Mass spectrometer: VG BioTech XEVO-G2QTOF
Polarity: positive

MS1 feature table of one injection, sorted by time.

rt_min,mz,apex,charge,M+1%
4.36,753.334,2.9e2,-,-
4.36,567.238,2.7e2,-,-
4.36,601.230,2.6e2,-,-
4.36,130.966,2.5e2,-,-
4.36,125.094,1.8e2,-,-
4.36,568.219,1.6e2,-,-
4.38,544.216,7.0e2,-,-
4.38,133.100,5.7e2,-,-
4.38,195.067,4.9e2,-,-
4.38,565.209,4.0e2,-,-
4.38,622.262,3.8e2,-,-
4.38,315.146,3.5e2,-,-
4.38,630.158,2.6e2,-,-
4.38,587.229,2.4e2,-,-
4.38,141.089,2.3e2,-,-
4.38,188.957,1.5e2,-,-
4.42,627.296,7.9e2,-,-
4.42,217.155,3.5e2,-,-
4.42,583.235,2.4e2,-,-
4.42,239.182,1.5e2,-,-
4.42,340.205,1.3e2,-,-
4.42,353.164,1.3e2,-,-
4.42,613.213,3.4e2,-,-
4.42,467.224,2.1e2,-,-
4.42,591.292,2.1e2,-,-
4.42,197.118,2.0e2,-,-
4.42,163.041,1.9e2,-,-
4.42,346.140,1.6e2,-,-
4.42,653.244,1.4e2,-,-
4.43,545.217,2.1e2,-,-
4.43,853.423,1.8e2,-,-
4.43,350.146,1.7e2,-,-
4.43,576.266,1.6e2,-,-
4.43,1104.344,1.5e2,-,-
4.44,613.224,4.8e2,1,37
4.44,934.258,2.9e2,-,-
4.44,738.346,2.0e2,-,-
4.44,465.220,1.5e2,-,-
4.44,652.245,1.4e2,-,-
4.44,158.961,8.4e2,-,-
